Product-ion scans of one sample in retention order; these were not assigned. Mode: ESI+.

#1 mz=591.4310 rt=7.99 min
strong (>30%): 411.3660 412.3695
medium (5-30%): 413.3729 589.4345
weak (<5%): 429.3777

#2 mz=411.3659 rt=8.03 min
strong (>30%): 411.3658
medium (5-30%): 81.0692 93.0662 107.0872 121.0632 123.1201 131.0882 135.1199 145.1015 157.1030 159.1195 163.1158 211.1470 355.1947

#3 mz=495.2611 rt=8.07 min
strong (>30%): 493.3345 495.2625
medium (5-30%): 133.0858 439.2000
weak (<5%): 89.0606 184.0779 283.1790 363.1758 383.1348 493.2459

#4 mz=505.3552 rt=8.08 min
strong (>30%): 505.3545
medium (5-30%): 502.3812 503.3805
weak (<5%): 101.0618 337.1660 377.1991 503.3514

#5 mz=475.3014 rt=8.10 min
strong (>30%): 251.0489 307.1123 363.1762
medium (5-30%): 252.0508 308.1165 364.1774 419.2378 472.3364
weak (<5%): 113.0233 147.1188 269.0618 309.1179 365.1801 472.3683 473.3423

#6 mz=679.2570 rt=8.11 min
strong (>30%): 337.1081 365.1396
medium (5-30%): 338.1112 366.1426 677.4845
weak (<5%): 367.1440 514.4183

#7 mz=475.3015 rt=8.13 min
strong (>30%): 251.0486 307.1125 363.1750
medium (5-30%): 252.0503 308.1154 364.1789 419.2393
weak (<5%): 139.0039 147.1188 175.0156 269.0593 309.1189 325.1258 365.1798 420.2430 472.3337 472.3691 475.3081

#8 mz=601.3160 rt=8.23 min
strong (>30%): 315.0995 601.3163
medium (5-30%): 179.0693 259.0361 316.1039 471.1791 499.2459 527.2427 545.2538
weak (<5%): 177.0314 197.0800 215.0477 427.1876 443.1871 445.2001 472.1843 500.2526 501.2605 502.2679 528.2495 546.2552 599.4503

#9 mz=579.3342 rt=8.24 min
strong (>30%): 180.9911 235.0019 262.9972
medium (5-30%): 152.9958 162.9800 199.0020 216.9913 219.0066 237.0538 244.9867 263.9999 319.0606 449.1988
weak (<5%): 188.9963 191.0124 281.0081 291.0656 293.1178 337.0706 347.1277 375.1240 393.1343

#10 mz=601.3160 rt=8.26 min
strong (>30%): 315.0993 601.3164
medium (5-30%): 179.0691 259.0358 316.1029 471.1790 499.2478 527.2418 545.2531
weak (<5%): 177.0295 197.0803 241.0249 260.0381 397.1046 427.1900 443.1832 445.1991 472.1824 500.2501 501.2634 528.2459 546.2560

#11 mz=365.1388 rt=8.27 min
strong (>30%): 365.1396
medium (5-30%): 131.0884 243.1028

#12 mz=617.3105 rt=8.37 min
strong (>30%): 315.0994 540.0142 617.3095
medium (5-30%): 179.0677 259.0348 269.1378 275.0299 316.1009 317.1742 331.0890 333.1081 389.1740 455.9869 475.9932 477.9934 487.1723 543.2372 558.0216 561.2491 613.9238 614.4349 615.4385

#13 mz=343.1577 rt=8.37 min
strong (>30%): 105.0341 163.0765
medium (5-30%): 106.0378 164.0786
weak (<5%): 341.2667

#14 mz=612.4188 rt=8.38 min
strong (>30%): 612.4202
weak (<5%): 117.0922 173.0787 177.1182 179.0696 180.9907 186.1285 259.0360 267.1598 269.1342 283.2683 315.0983 317.1731 337.1055 389.2516 410.1262 447.2997 561.2477 609.3375 609.4060 610.3410 610.4127

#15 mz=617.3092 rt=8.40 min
strong (>30%): 617.3096
medium (5-30%): 167.0677 179.0696 259.0344 269.1366 275.0301 315.0993 317.1773 331.0956 333.1114 389.1722 476.0020 477.9944 540.0076 543.2360 558.0210 561.2454 614.4308 615.4335
weak (<5%): 177.0312 316.1042 613.9296

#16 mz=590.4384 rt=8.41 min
strong (>30%): 587.4197 588.4191
medium (5-30%): 87.0456 99.0817 115.0771 117.0908 157.1235 175.1331 180.9909 265.1234 295.1962 331.2140 337.1052 411.3659 412.3727
weak (<5%): 108.0873 155.0723 172.1047 209.0553 277.2225 317.1795 572.4700

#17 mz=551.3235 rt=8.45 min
strong (>30%): 551.3224
medium (5-30%): 449.2547 451.2654 477.2487 549.3119
weak (<5%): 89.0614 177.1120 313.1969 337.1043 340.3270 393.2074 395.2020 421.1905 450.2599 452.2687 478.2542 493.2433 495.2580 496.2581 519.3078 548.3870 549.2430

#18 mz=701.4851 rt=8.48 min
strong (>30%): 701.4869
weak (<5%): 133.0874 184.0760 213.1148 309.2812 310.2875 311.2857 337.1047 365.1387 625.3660 698.4741 699.4595

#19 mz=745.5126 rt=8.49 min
strong (>30%): 745.5117
medium (5-30%): 184.0746 605.5525
weak (<5%): 309.2842 310.2852 311.2834 337.1032 365.1405 575.5114 606.5610 742.4932 743.4585 743.4982

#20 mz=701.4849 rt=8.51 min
strong (>30%): 701.4855
medium (5-30%): 365.1369
weak (<5%): 184.0754 261.1120 309.2804 311.2844 313.2748 337.1074 698.4571 699.4677

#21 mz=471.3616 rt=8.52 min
strong (>30%): 147.1202 425.3388 469.3309 469.3662
medium (5-30%): 135.1149 149.1288 175.1505 187.1133 201.1663 203.1784 205.1588 231.2151 261.1106

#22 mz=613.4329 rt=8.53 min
strong (>30%): 613.4323
medium (5-30%): 611.4124 611.9135
weak (<5%): 309.2763 310.2803 311.2923 317.1707 331.1712 610.3499 611.3020

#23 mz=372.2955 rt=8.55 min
strong (>30%): 240.2715
medium (5-30%): 87.0265 149.0605 241.2758 298.2685 372.2953
weak (<5%): 70.0677

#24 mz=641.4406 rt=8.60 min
strong (>30%): 641.4398
medium (5-30%): 325.2000 337.1075
weak (<5%): 117.0924 157.1020 175.1339 227.1254 326.2048 327.2097 390.2647 447.3026 505.3321 621.4255 622.4199 638.4487 639.3961 639.4462

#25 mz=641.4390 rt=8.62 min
strong (>30%): 641.4393
medium (5-30%): 303.1431 325.2005
weak (<5%): 117.0905 149.0609 157.1230 175.1338 233.1721 283.2672 304.1497 305.1565 337.1052 365.3475 371.2477 389.2486 447.2917 505.3338 563.3800 621.4224 638.4385 639.3508 639.4198

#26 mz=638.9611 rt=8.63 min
strong (>30%): 117.0886 157.1058 175.1310 186.1234 233.1759 303.1411 325.1987 337.1052 389.2549 447.2966 505.3398 563.3812
medium (5-30%): 115.0750 149.0613 271.1519 304.1435 326.2062 365.1391 621.4306 622.4241 636.4414 637.3633

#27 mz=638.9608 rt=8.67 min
strong (>30%): 325.2002 337.1072 389.2566 637.4308
medium (5-30%): 115.0769 117.0933 157.1190 175.1339 177.1094 283.2659 303.1429 313.1989 331.2101 338.1078 447.2928 448.3029 505.3457 563.3809 635.4120 636.4078 637.3888

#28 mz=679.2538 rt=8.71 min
strong (>30%): 337.1057 365.1378
medium (5-30%): 338.1091 366.1409
weak (<5%): 367.1463 677.4592

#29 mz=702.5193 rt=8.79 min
strong (>30%): 540.4658 541.4736
medium (5-30%): 138.0931 156.1030 174.1140 337.1047 365.1382 522.4588 523.4563 524.4348 542.4474 700.5070 702.5172
weak (<5%): 140.0714 158.0797 176.0901 184.0743 384.3840 540.3857 543.4494 699.4442 699.4969

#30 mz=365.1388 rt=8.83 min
strong (>30%): 365.1395
medium (5-30%): 93.0727 105.0353 145.1010 157.1026 159.1177 161.1368 243.1040
weak (<5%): 81.0712 95.0866 117.0739 131.0896 133.1027 147.1176 160.1182

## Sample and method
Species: Homo sapiens
Instrument: maXis
Preparation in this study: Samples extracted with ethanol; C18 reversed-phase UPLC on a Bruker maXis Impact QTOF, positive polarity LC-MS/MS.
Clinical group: healthy late preterm infant
Method: C18 RP-UPLC maXis Impact positive mode
Material: feces
